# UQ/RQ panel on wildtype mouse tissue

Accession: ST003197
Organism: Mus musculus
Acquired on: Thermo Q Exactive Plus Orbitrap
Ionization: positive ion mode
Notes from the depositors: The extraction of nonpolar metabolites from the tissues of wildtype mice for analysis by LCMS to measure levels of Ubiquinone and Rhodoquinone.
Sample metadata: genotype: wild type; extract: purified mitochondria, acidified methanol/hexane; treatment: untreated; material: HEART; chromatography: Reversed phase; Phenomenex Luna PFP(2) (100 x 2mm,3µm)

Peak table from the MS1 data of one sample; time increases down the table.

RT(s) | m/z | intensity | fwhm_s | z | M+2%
127 | 694.244 | 1.7e4 | 12 | - | -
127 | 874.742 | 2.3e4 | 4 | - | -
127 | 780.559 | 2.0e4 | 2 | - | -
129 | 864.556 | 1.9e4 | 5 | - | -
129 | 860.509 | 2.3e4 | 4 | - | -
129 | 912.568 | 1.7e4 | 3 | - | -
129 | 854.585 | 1.8e4 | 2 | - | -
130 | 834.620 | 3.2e4 | 8 | 1 | -
130 | 794.572 | 1.8e4 | 14 | - | -
130 | 776.559 | 1.7e4 | 17 | - | -
131 | 926.534 | 2.2e4 | 3 | - | -
131 | 927.749 | 1.7e4 | 2 | - | -
132 | 860.517 | 1.8e4 | 3 | - | -
132 | 832.590 | 2.6e4 | 16 | - | -
133 | 834.595 | 2.8e4 | 3 | - | -
133 | 847.626 | 1.9e4 | 29 | - | -
133 | 722.502 | 2.0e4 | 19 | - | -
133 | 800.617 | 1.8e4 | 1 | - | -
134 | 746.573 | 2.4e4 | 1 | - | -
136 | 881.591 | 1.8e4 | 2 | - | -
136 | 890.584 | 2.5e4 | 24 | - | -
136 | 874.743 | 2.0e4 | 14 | - | -
136 | 820.596 | 1.7e4 | 9 | - | -
136 | 886.547 | 1.7e4 | 3 | - | -
137 | 912.561 | 1.8e4 | 11 | - | -
137 | 882.617 | 2.3e4 | 22 | - | -
137 | 631.560 | 1.7e4 | 39 | - | -
137 | 874.722 | 1.8e4 | 2 | - | -
137 | 663.223 | 1.7e4 | 13 | - | -
137 | 834.621 | 3.0e4 | 3 | - | -
138 | 860.512 | 1.9e4 | 10 | - | -
138 | 662.218 | 3.9e4 | 14 | - | -
138 | 834.596 | 3.1e4 | 4 | - | -
138 | 746.576 | 2.8e4 | 7 | - | -
139 | 926.522 | 2.5e4 | 7 | - | -
140 | 844.606 | 2.2e4 | 45 | - | -
140 | 942.485 | 1.8e4 | 18 | - | -
140 | 749.522 | 1.7e4 | 2 | - | -
141 | 912.565 | 1.7e4 | 10 | - | -
141 | 886.544 | 1.7e4 | 12 | - | -
142 | 744.562 | 2.4e4 | 65 | - | -
144 | 859.531 | 2.0e4 | 1 | - | -
144 | 926.522 | 2.5e4 | 5 | - | -
145 | 861.531 | 1.7e4 | 21 | - | -
145 | 907.612 | 3.6e4 | 198 | - | -
146 | 834.597 | 2.4e4 | 2 | - | -
146 | 746.577 | 2.7e4 | 21 | 1 | -
146 | 864.553 | 1.8e4 | 4 | - | -
146 | 926.531 | 2.1e4 | 1 | - | -
147 | 833.241 | 2.7e4 | 212 | - | -
148 | 882.617 | 2.0e4 | 8 | - | -
148 | 842.570 | 1.7e4 | 6 | - | -
148 | 854.578 | 1.8e4 | 9 | - | -
148 | 860.509 | 1.9e4 | 10 | - | -
149 | 749.523 | 1.9e4 | 2 | - | -
149 | 776.564 | 1.8e4 | 7 | - | -
150 | 834.618 | 3.1e4 | 2 | - | -
150 | 874.739 | 2.2e4 | 7 | - | -
150 | 865.576 | 1.7e4 | 42 | - | -
150 | 711.227 | 2.6e4 | 11 | - | -
151 | 926.522 | 2.4e4 | 4 | - | -
151 | 752.534 | 1.7e4 | 14 | - | -
153 | 834.596 | 2.5e4 | 1 | - | -
153 | 886.552 | 1.7e4 | 5 | - | -
153 | 800.632 | 1.7e4 | 2 | - | -
153 | 839.542 | 2.9e4 | 39 | - | -
154 | 722.503 | 1.9e4 | 15 | - | -
155 | 839.540 | 2.3e4 | 4 | - | -
155 | 864.555 | 1.7e4 | 11 | - | -
156 | 854.579 | 1.8e4 | 15 | - | -
157 | 844.602 | 1.8e4 | 7 | - | -
157 | 863.560 | 2.8e4 | 7 | - | -
157 | 839.563 | 2.1e4 | 5 | - | -
158 | 698.181 | 1.7e4 | 5 | - | -
158 | 631.195 | 6.0e4 | 17 | - | -
158 | 874.740 | 2.1e4 | 11 | - | -
158 | 671.219 | 2.7e4 | 16 | - | -
158 | 687.204 | 1.7e4 | 1 | - | -
158 | 780.554 | 4.1e4 | 6 | 1 | -
158 | 807.571 | 1.9e4 | 6 | - | -
158 | 757.556 | 1.8e4 | 5 | - | -
158 | 832.585 | 5.8e4 | 4 | - | -
159 | 800.626 | 2.4e4 | 44 | - | -
159 | 748.612 | 1.7e4 | 6 | - | -
159 | 619.501 | 5.2e4 | 3 | 1 | -
159 | 834.616 | 5.1e4 | 9 | 1 | -
159 | 756.553 | 3.6e4 | 4 | - | -
159 | 833.588 | 3.0e4 | 4 | - | -
160 | 860.523 | 1.7e4 | 3 | - | -
160 | 912.559 | 1.7e4 | 16 | - | -
160 | 814.557 | 4.9e4 | 2 | - | -
160 | 931.518 | 2.6e4 | 94 | - | -
160 | 844.615 | 1.8e4 | 4 | - | -
160 | 814.534 | 6.0e4 | 3 | - | -
161 | 860.509 | 1.7e4 | 2 | - | -
161 | 876.552 | 2.4e4 | 33 | 1 | -
162 | 801.688 | 1.8e4 | 1 | - | -
162 | 844.603 | 2.3e4 | 3 | - | -
162 | 882.615 | 2.1e4 | 9 | - | -
163 | 860.510 | 2.0e4 | 16 | - | -
163 | 844.614 | 1.9e4 | 2 | 1 | -
163 | 776.557 | 1.7e4 | 6 | - | -
163 | 746.576 | 2.7e4 | 5 | 1 | -
164 | 801.692 | 1.9e4 | 2 | - | -
164 | 800.625 | 2.5e4 | 41 | - | -
165 | 881.609 | 2.3e4 | 100 | - | -
165 | 844.602 | 1.9e4 | 3 | - | -
165 | 864.556 | 1.8e4 | 3 | - | -
165 | 814.535 | 6.2e4 | 34 | - | -
165 | 874.719 | 1.7e4 | 1 | - | -
166 | 620.437 | 2.6e4 | 34 | - | -
166 | 886.544 | 1.8e4 | 3 | - | -
166 | 834.597 | 2.8e4 | 2 | - | -
167 | 844.605 | 2.0e4 | 5 | - | -
167 | 839.541 | 2.3e4 | 11 | - | -
167 | 957.524 | 1.8e4 | 102 | - | -
167 | 834.620 | 3.0e4 | 2 | - | -
167 | 926.522 | 2.4e4 | 10 | - | -
168 | 880.599 | 4.5e4 | 198 | - | -
169 | 926.530 | 2.1e4 | 1 | - | -
169 | 834.596 | 2.7e4 | 2 | - | -
170 | 631.560 | 1.9e4 | 96 | - | -
171 | 874.741 | 2.1e4 | 27 | - | -
171 | 864.555 | 1.7e4 | 8 | - | -
172 | 854.577 | 1.8e4 | 56 | - | -
172 | 722.502 | 1.9e4 | 24 | - | -
172 | 926.522 | 2.5e4 | 10 | - | -
173 | 834.596 | 2.6e4 | 2 | - | -
173 | 834.619 | 2.7e4 | 2 | - | -
173 | 862.546 | 1.7e4 | 3 | - | -
174 | 858.508 | 2.4e4 | 68 | - | -
175 | 834.621 | 2.9e4 | 2 | - | -
175 | 886.546 | 1.7e4 | 14 | - | -
176 | 865.576 | 1.7e4 | 60 | - | -
177 | 761.217 | 2.0e4 | 172 | - | -
179 | 864.555 | 1.9e4 | 4 | - | -
179 | 876.551 | 2.5e4 | 55 | - | -
179 | 844.606 | 2.1e4 | 12 | - | -
179 | 789.549 | 7.4e4 | 68 | - | -
180 | 801.695 | 1.7e4 | 6 | - | -
180 | 834.622 | 2.0e4 | 3 | - | -
180 | 926.532 | 2.0e4 | 4 | - | -
180 | 860.511 | 1.7e4 | 12 | - | -
186 | 886.548 | 1.8e4 | 22 | - | -
189 | 926.521 | 2.2e4 | 33 | - | -
194 | 860.511 | 1.8e4 | 31 | - | -
195 | 834.597 | 2.4e4 | 19 | - | -
196 | 626.523 | 1.7e4 | 48 | - | -
200 | 844.598 | 1.8e4 | 9 | - | -
202 | 834.618 | 2.6e4 | 8 | - | -
207 | 834.598 | 2.2e4 | 9 | - | -
209 | 844.604 | 2.0e4 | 23 | - | -
219 | 814.535 | 5.6e4 | 25 | - | -
221 | 926.552 | 2.8e4 | 22 | 1 | -
221 | 749.521 | 1.7e4 | 15 | - | -
225 | 812.600 | 8.4e4 | 10 | - | -
227 | 749.528 | 1.8e4 | 7 | - | -
230 | 903.586 | 1.9e4 | 5 | - | -
230 | 860.502 | 1.7e4 | 6 | - | -
231 | 630.549 | 4.3e4 | 192 | - | -
231 | 839.542 | 2.7e4 | 60 | - | -
231 | 882.616 | 2.4e4 | 73 | - | -
231 | 863.562 | 3.2e4 | 82 | - | -
231 | 716.542 | 2.2e4 | 6 | - | -
231 | 878.571 | 2.1e4 | 9 | 1 | -
231 | 864.554 | 2.0e4 | 41 | - | -
232 | 865.581 | 1.7e4 | 4 | - | -
233 | 881.610 | 2.2e4 | 31 | - | -
233 | 872.629 | 2.0e4 | 7 | - | -
233 | 814.556 | 6.8e4 | 8 | - | -
234 | 889.574 | 6.8e4 | 199 | 1 | 18
234 | 858.501 | 1.7e4 | 5 | - | -
234 | 660.501 | 2.0e4 | 3 | - | -
234 | 886.545 | 1.9e4 | 9 | - | -
235 | 881.603 | 2.3e4 | 17 | - | -
235 | 856.677 | 2.0e4 | 10 | - | -
235 | 686.536 | 1.8e4 | 7 | - | -
236 | 866.650 | 2.7e4 | 4 | 1 | -
236 | 870.711 | 2.7e4 | 6 | - | -
236 | 948.732 | 2.2e4 | 5 | - | -
236 | 950.747 | 2.0e4 | 8 | - | -
236 | 858.721 | 1.8e4 | 9 | - | -
236 | 922.725 | 7.5e4 | 4 | 1 | 26
236 | 800.627 | 7.3e4 | 10 | - | -
236 | 772.596 | 5.8e4 | 10 | 1 | -
236 | 886.754 | 5.7e4 | 8 | 1 | 28
236 | 952.768 | 5.3e4 | 10 | 1 | -
236 | 843.681 | 5.0e4 | 8 | - | -
236 | 844.659 | 4.7e4 | 10 | 1 | -
236 | 748.614 | 4.2e4 | 5 | - | -
236 | 914.772 | 3.5e4 | 9 | - | -
236 | 801.658 | 3.5e4 | 12 | - | -
236 | 804.553 | 3.4e4 | 3 | 1 | -
236 | 864.638 | 3.2e4 | 12 | - | -
236 | 770.583 | 3.2e4 | 4 | - | -
236 | 830.659 | 3.1e4 | 11 | - | -
236 | 652.540 | 3.0e4 | 17 | - | -
236 | 978.784 | 2.6e4 | 4 | 1 | -
236 | 892.678 | 2.6e4 | 16 | - | -
236 | 653.550 | 2.5e4 | 32 | - | -
